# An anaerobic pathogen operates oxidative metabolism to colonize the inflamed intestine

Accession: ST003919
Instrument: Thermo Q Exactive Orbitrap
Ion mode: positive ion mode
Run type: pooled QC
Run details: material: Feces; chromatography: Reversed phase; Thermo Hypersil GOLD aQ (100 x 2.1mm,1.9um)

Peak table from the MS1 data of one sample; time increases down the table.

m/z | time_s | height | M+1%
460.2760 | 434 | 5.0e5 | -
237.1235 | 434 | 5.0e5 | -
598.2863 | 434 | 3.5e5 | 22
279.1704 | 435 | 1.6e6 | 15
692.3833 | 435 | 5.5e5 | -
499.7669 | 437 | 3.7e5 | 53
587.1374 | 438 | 8.2e5 | 31
432.2805 | 438 | 7.0e5 | -
460.2766 | 443 | 1.1e6 | 43
276.1582 | 443 | 4.9e5 | -
423.2239 | 443 | 3.5e5 | -
80.0498 | 443 | 3.4e5 | -
209.1173 | 444 | 2.1e6 | 12
382.1497 | 444 | 1.0e6 | -
458.2648 | 444 | 6.7e5 | 32
171.1380 | 444 | 6.3e5 | -
316.1213 | 446 | 1.0e6 | -
241.1070 | 446 | 1.0e6 | -
440.8211 | 446 | 8.6e5 | -
320.7232 | 446 | 7.1e5 | -
497.1337 | 446 | 5.8e5 | -
550.5239 | 446 | 5.7e5 | 75
360.1546 | 446 | 4.0e5 | -
286.1649 | 446 | 3.7e5 | -
441.0216 | 446 | 3.7e5 | -
247.1442 | 447 | 2.0e6 | 31
297.1445 | 447 | 7.5e5 | -
429.2709 | 447 | 6.8e5 | -
258.1337 | 447 | 6.8e5 | -
550.7746 | 447 | 6.5e5 | 37
440.6207 | 447 | 5.0e5 | -
263.0890 | 447 | 4.4e5 | -
416.2279 | 447 | 4.3e5 | -
733.6958 | 447 | 3.8e5 | 120
223.0966 | 447 | 3.4e5 | -
565.1555 | 449 | 1.3e6 | 32
349.1505 | 449 | 1.3e6 | -
338.1709 | 449 | 1.1e6 | -
597.1451 | 449 | 7.6e5 | -
614.1716 | 449 | 7.6e5 | -
207.0652 | 449 | 7.0e5 | -
323.1237 | 449 | 5.8e5 | -
475.2244 | 449 | 3.9e5 | -
98.5122 | 449 | 3.4e5 | -
272.1856 | 450 | 1.3e6 | 16
249.1097 | 450 | 1.2e6 | 12
244.1544 | 450 | 7.3e5 | -
330.2385 | 450 | 5.5e5 | -
191.1067 | 450 | 3.6e5 | -
417.2351 | 452 | 2.3e6 | 12
170.1176 | 452 | 5.8e5 | -
188.1282 | 452 | 4.4e5 | -
567.1350 | 453 | 6.1e5 | -
359.2289 | 453 | 5.8e5 | -
177.0547 | 453 | 4.2e5 | -
336.1917 | 454 | 4.6e5 | -
83.0609 | 456 | 7.9e5 | 9
183.0918 | 456 | 6.7e5 | -
415.1865 | 456 | 5.7e5 | -
546.2727 | 456 | 4.5e5 | 49
455.1579 | 456 | 4.5e5 | -
258.2065 | 457 | 2.0e6 | -
410.2273 | 457 | 8.2e5 | 59
332.2180 | 457 | 5.3e5 | -
401.2743 | 459 | 5.3e5 | -
302.2076 | 459 | 3.8e5 | -
279.1705 | 460 | 1.6e6 | -
702.3307 | 460 | 1.1e6 | -
330.2388 | 460 | 9.7e5 | 17
703.8990 | 462 | 1.6e6 | -
454.2339 | 462 | 6.2e5 | 26
74.0964 | 463 | 1.1e6 | -
83.0609 | 465 | 7.6e5 | -
464.2519 | 465 | 7.3e5 | 24
106.0863 | 465 | 4.7e5 | -
98.5123 | 465 | 3.7e5 | -
698.8060 | 465 | 3.5e5 | 74
476.3067 | 466 | 6.4e5 | -
248.1857 | 466 | 5.8e5 | -
213.1485 | 466 | 4.6e5 | -
127.1117 | 466 | 4.6e5 | -
177.0547 | 466 | 4.1e5 | -
346.2337 | 466 | 3.4e5 | -
565.1554 | 469 | 2.2e6 | 25
516.9425 | 469 | 5.4e5 | 88
489.2557 | 469 | 3.9e5 | -
118.0862 | 471 | 1.8e6 | -
252.0868 | 471 | 1.5e6 | -
272.1129 | 471 | 7.4e5 | -
234.1490 | 471 | 4.8e5 | -
225.1123 | 471 | 4.5e5 | -
394.1975 | 471 | 3.9e5 | -
342.2388 | 474 | 4.2e5 | -
560.2981 | 474 | 3.5e5 | 52
413.1743 | 475 | 1.0e6 | -
321.2175 | 477 | 6.7e5 | -
359.2290 | 477 | 6.6e5 | -
559.3096 | 477 | 6.4e5 | -
211.1331 | 477 | 4.8e5 | -
438.7509 | 479 | 2.2e6 | 49
440.2548 | 479 | 4.2e5 | -
425.2760 | 479 | 3.6e5 | 21
207.1382 | 480 | 4.6e5 | -
297.1447 | 482 | 2.6e6 | -
459.1797 | 482 | 2.0e6 | -
479.7823 | 482 | 1.6e6 | 50
481.1619 | 482 | 1.1e6 | -
319.1266 | 482 | 9.9e5 | -
316.2232 | 482 | 9.6e5 | -
74.0964 | 482 | 9.1e5 | -
472.2807 | 482 | 7.8e5 | -
332.2180 | 483 | 6.4e5 | -
535.1450 | 483 | 4.5e5 | 28
302.2076 | 486 | 2.3e6 | 14
279.1705 | 486 | 1.7e6 | 14
586.8212 | 486 | 6.7e5 | 50
211.1331 | 486 | 5.1e5 | -
581.3132 | 488 | 2.2e6 | 55
373.2447 | 488 | 5.6e5 | 15
442.2703 | 489 | 8.0e5 | 23
366.1815 | 489 | 6.2e5 | 25
423.1984 | 491 | 6.8e5 | 18
518.2824 | 491 | 3.7e5 | -
118.0862 | 493 | 1.9e6 | -
74.0964 | 493 | 1.2e6 | -
266.1386 | 493 | 4.5e5 | -
338.7234 | 494 | 9.2e5 | -
279.1705 | 494 | 7.5e5 | -
346.2337 | 494 | 4.5e5 | -
360.2130 | 494 | 3.6e5 | -
226.1440 | 496 | 1.2e6 | -
416.2506 | 496 | 1.1e6 | 50
316.2232 | 496 | 4.1e5 | -
316.6921 | 496 | 3.8e5 | 44
222.0763 | 497 | 1.1e6 | -
417.2348 | 497 | 5.3e5 | -
195.0654 | 497 | 3.5e5 | -
359.2289 | 499 | 6.0e5 | -
374.2286 | 499 | 6.0e5 | -
395.1815 | 499 | 5.8e5 | -
720.3966 | 499 | 5.1e5 | -
162.0551 | 500 | 7.6e5 | -
342.2388 | 500 | 6.6e5 | -
333.1234 | 500 | 3.6e5 | 23
74.0964 | 502 | 1.0e6 | -
292.2020 | 502 | 9.4e5 | -
147.0441 | 502 | 9.4e5 | -
706.3299 | 502 | 8.4e5 | 61
697.8168 | 502 | 8.2e5 | 70
83.0609 | 502 | 7.6e5 | -
491.2619 | 502 | 5.5e5 | -
303.1552 | 502 | 4.5e5 | -
360.2128 | 502 | 4.5e5 | -
332.2180 | 503 | 1.5e6 | -
217.1073 | 503 | 6.0e5 | -
491.7371 | 505 | 6.4e5 | -
374.2450 | 505 | 5.6e5 | -
118.0862 | 506 | 1.9e6 | -
271.0602 | 506 | 1.9e6 | -
456.4768 | 506 | 1.4e6 | -
585.3304 | 506 | 9.9e5 | -
323.1602 | 506 | 8.2e5 | 19
911.4448 | 506 | 7.5e5 | -
318.1814 | 508 | 7.6e5 | -
344.2545 | 508 | 6.6e5 | -
87.0809 | 508 | 3.9e5 | -
439.1867 | 509 | 7.4e5 | 25
373.2446 | 509 | 6.9e5 | -
588.3032 | 509 | 3.7e5 | 31
505.9382 | 509 | 3.6e5 | -
80.0498 | 509 | 3.5e5 | -
235.1079 | 511 | 2.3e6 | -
423.1892 | 511 | 2.1e6 | 24
348.2081 | 511 | 2.0e6 | -
441.1822 | 511 | 1.8e6 | -
302.2075 | 511 | 1.2e6 | -
316.2231 | 511 | 7.4e5 | -
280.1657 | 511 | 5.1e5 | -
565.1554 | 511 | 3.8e5 | -
608.8187 | 512 | 3.6e5 | -
465.2705 | 512 | 3.4e5 | -
74.0965 | 514 | 9.8e5 | -
109.1012 | 514 | 3.7e5 | -
291.0978 | 515 | 2.5e6 | 15
380.2182 | 515 | 8.7e5 | -
425.2373 | 517 | 5.2e5 | -
403.2553 | 517 | 2.5e6 | -
468.2496 | 517 | 2.5e6 | 27
520.2809 | 517 | 1.1e6 | -
397.1794 | 519 | 1.1e6 | 17
234.1490 | 519 | 4.4e5 | -
206.0814 | 520 | 4.5e5 | -
360.2129 | 520 | 4.2e5 | -
521.1487 | 522 | 1.7e6 | -
74.0964 | 522 | 1.7e6 | -
558.2957 | 522 | 6.4e5 | -
677.3616 | 522 | 4.0e5 | -
693.0087 | 522 | 3.4e5 | -
361.2157 | 523 | 2.4e6 | -
453.2339 | 523 | 9.6e5 | -
475.2166 | 523 | 5.4e5 | -
438.2388 | 525 | 3.8e5 | -
118.0862 | 526 | 1.9e6 | -
433.1129 | 526 | 9.0e5 | 21
456.7738 | 526 | 3.5e5 | -
224.0377 | 528 | 1.3e6 | -
344.2543 | 528 | 8.3e5 | 17
500.9247 | 528 | 7.0e5 | 95
468.2133 | 528 | 4.5e5 | 24
232.0969 | 529 | 1.5e6 | 13
750.8831 | 529 | 4.2e5 | 73
510.2890 | 529 | 3.4e5 | -
207.1592 | 531 | 2.5e6 | 10
224.1858 | 531 | 9.3e5 | 12
771.2133 | 532 | 8.7e5 | 35
738.3721 | 532 | 6.3e5 | -
498.2604 | 532 | 5.1e5 | -
614.1718 | 534 | 7.2e5 | 27
251.1854 | 534 | 4.5e5 | 15
207.0654 | 534 | 3.9e5 | -
182.1905 | 537 | 7.9e5 | -
83.0609 | 537 | 7.6e5 | -
621.3218 | 537 | 3.5e5 | -
503.1184 | 538 | 1.3e6 | -
325.1251 | 538 | 5.7e5 | -
350.2073 | 538 | 4.0e5 | -
74.0964 | 540 | 1.5e6 | -
240.0690 | 541 | 4.3e5 | -
207.0654 | 541 | 3.7e5 | -
510.6159 | 545 | 1.2e6 | 78
83.0609 | 545 | 8.2e5 | -
344.2544 | 545 | 4.0e5 | -
197.1174 | 546 | 5.5e5 | -
584.1613 | 546 | 5.0e5 | 24
500.2760 | 546 | 3.6e5 | 20
239.1391 | 547 | 2.5e6 | -
232.0970 | 547 | 2.2e6 | 15
118.0862 | 547 | 2.0e6 | -
639.3238 | 547 | 1.5e6 | 35
328.1867 | 547 | 7.4e5 | -
90.5262 | 547 | 5.1e5 | -
380.2644 | 547 | 4.5e5 | -
357.0039 | 547 | 4.5e5 | -
546.3277 | 547 | 4.4e5 | -
87.0809 | 547 | 4.2e5 | -
309.2061 | 547 | 3.9e5 | -
318.1814 | 547 | 3.8e5 | -
408.2958 | 547 | 3.6e5 | 22
80.0498 | 547 | 3.4e5 | -
643.3088 | 549 | 4.0e5 | -
305.1109 | 549 | 3.9e5 | -
146.0602 | 552 | 5.8e5 | -
656.1821 | 552 | 4.3e5 | 25
207.0653 | 552 | 3.5e5 | -
389.2289 | 553 | 5.5e5 | -
609.1454 | 553 | 3.8e5 | 31
447.0923 | 555 | 5.7e5 | -
366.2022 | 556 | 4.3e5 | -
554.1507 | 556 | 4.0e5 | -
177.0548 | 556 | 3.8e5 | 10
285.0759 | 558 | 1.3e6 | -
385.2198 | 558 | 4.7e5 | 21
626.1720 | 558 | 4.6e5 | -
467.2502 | 558 | 4.0e5 | -
350.2075 | 559 | 1.3e6 | -
652.3602 | 559 | 5.8e5 | 77
516.2494 | 559 | 3.6e5 | -
149.0450 | 559 | 3.4e5 | -
236.1130 | 562 | 2.6e6 | 9
118.0862 | 562 | 1.9e6 | -
159.0653 | 562 | 5.5e5 | -
629.0110 | 562 | 4.9e5 | -
378.2386 | 562 | 4.7e5 | 16
90.5262 | 562 | 4.5e5 | -
270.1700 | 562 | 4.1e5 | -
87.0809 | 562 | 3.7e5 | -
394.1976 | 562 | 3.4e5 | -
564.5989 | 564 | 8.7e5 | 95
538.7983 | 564 | 7.3e5 | -
336.1918 | 564 | 6.8e5 | -
846.8960 | 564 | 3.3e5 | -
530.2786 | 567 | 4.7e5 | -
385.2121 | 568 | 1.8e6 | -
242.1388 | 568 | 6.1e5 | -
596.3414 | 568 | 5.7e5 | -
594.6567 | 570 | 2.1e6 | 101
118.0862 | 570 | 2.0e6 | -
446.2442 | 570 | 7.9e5 | -
180.1596 | 570 | 7.7e5 | 10
81.5211 | 571 | 3.8e5 | -
477.2710 | 573 | 2.2e6 | 29
499.2529 | 573 | 5.8e5 | 23
403.1025 | 576 | 1.3e6 | 20
241.1435 | 576 | 5.7e5 | -
464.1189 | 577 | 4.2e5 | -
615.3207 | 577 | 3.4e5 | -
181.0860 | 579 | 8.2e5 | -
634.6747 | 580 | 4.0e5 | 105
243.0878 | 582 | 1.8e6 | -
234.1490 | 582 | 9.8e5 | 15
465.2345 | 582 | 9.6e5 | -
273.0757 | 582 | 5.7e5 | -
487.2166 | 582 | 5.1e5 | -
87.0809 | 582 | 4.0e5 | -
514.2838 | 583 | 5.4e5 | -
680.3509 | 583 | 5.0e5 | 33
118.0862 | 585 | 2.0e6 | -
435.1562 | 585 | 1.9e6 | -
458.2320 | 585 | 1.3e6 | 23
283.1112 | 585 | 1.3e6 | -
225.1123 | 586 | 4.6e5 | -
207.1018 | 586 | 4.6e5 | -
358.2702 | 588 | 3.6e5 | -
273.1697 | 589 | 3.9e5 | -
513.2996 | 591 | 2.3e6 | 28
90.5262 | 591 | 4.3e5 | -
484.2808 | 594 | 1.3e6 | 30
517.2788 | 594 | 3.4e5 | 47
467.2502 | 595 | 1.3e6 | 28
489.2321 | 595 | 6.3e5 | -
529.3385 | 595 | 3.7e5 | -
289.1646 | 597 | 1.8e6 | -
311.1465 | 597 | 1.6e6 | 15
306.1911 | 597 | 1.6e6 | -
334.2223 | 597 | 9.8e5 | 13
533.8040 | 597 | 9.2e5 | 59
522.3076 | 597 | 7.3e5 | -
711.4028 | 597 | 6.7e5 | -
549.2923 | 597 | 6.0e5 | 30
81.5211 | 597 | 3.6e5 | -
118.0862 | 598 | 2.0e6 | -
83.0609 | 598 | 8.7e5 | -
534.0548 | 598 | 7.2e5 | -
85.0846 | 598 | 6.6e5 | -
520.3111 | 598 | 6.0e5 | -
459.1285 | 600 | 1.1e6 | -
206.0813 | 600 | 5.7e5 | -
293.0420 | 601 | 4.9e5 | -
700.3573 | 603 | 6.3e5 | -
401.1821 | 603 | 5.2e5 | -
87.0809 | 603 | 4.4e5 | 9
74.0964 | 604 | 1.2e6 | -
586.3125 | 606 | 9.7e5 | -
901.4123 | 606 | 8.9e5 | 57
895.9499 | 606 | 5.5e5 | 83
370.2224 | 609 | 4.7e5 | -
689.3733 | 610 | 6.3e5 | 123
489.1395 | 610 | 4.7e5 | -
603.3391 | 610 | 4.1e5 | 100
609.3265 | 610 | 3.4e5 | -
549.3209 | 612 | 1.8e6 | 30
437.1709 | 613 | 7.8e5 | 31
87.0809 | 614 | 4.2e5 | -
118.0862 | 615 | 2.2e6 | -
396.1714 | 615 | 1.3e6 | -
74.0964 | 615 | 1.1e6 | -
83.0609 | 615 | 9.4e5 | -
556.6423 | 615 | 4.4e5 | -
80.0498 | 615 | 4.2e5 | -
81.5211 | 615 | 4.0e5 | -
519.1136 | 616 | 1.5e6 | 23
324.2170 | 618 | 9.6e5 | -
640.0612 | 618 | 3.4e5 | -
616.8193 | 621 | 8.6e5 | 63
659.3692 | 623 | 8.5e5 | -
519.3104 | 623 | 4.0e5 | 30
763.4003 | 626 | 1.3e6 | -
763.1479 | 626 | 7.8e5 | 124
763.9015 | 626 | 5.9e5 | -
1017.5293 | 626 | 5.6e5 | -
611.1212 | 626 | 5.1e5 | -
533.3256 | 626 | 4.0e5 | -
460.5904 | 626 | 3.7e5 | -
690.3850 | 626 | 3.5e5 | -
125.9863 | 626 | 3.5e5 | -
516.2993 | 627 | 6.2e5 | -
477.2709 | 629 | 4.0e5 | 26
492.7740 | 629 | 3.6e5 | -
642.2771 | 631 | 1.5e6 | -
83.0609 | 631 | 9.8e5 | -
471.2814 | 631 | 5.3e5 | 30
87.0809 | 631 | 4.3e5 | 7
262.1650 | 632 | 2.7e6 | 15
267.1203 | 632 | 2.5e6 | -
290.1962 | 632 | 2.2e6 | 15
642.8692 | 632 | 1.5e6 | 79
171.1493 | 632 | 1.3e6 | -
245.1384 | 632 | 1.2e6 | 10
349.1791 | 632 | 7.1e5 | -
626.1718 | 632 | 7.1e5 | 19
209.1173 | 632 | 6.4e5 | -
169.0860 | 632 | 5.3e5 | -
181.1224 | 632 | 3.6e5 | -
118.0862 | 634 | 2.1e6 | -
368.0434 | 634 | 5.8e5 | -
736.3739 | 634 | 5.1e5 | 51
372.9989 | 634 | 3.5e5 | -
788.4303 | 635 | 1.3e6 | -
394.7188 | 635 | 6.6e5 | -
425.1872 | 635 | 4.7e5 | 22
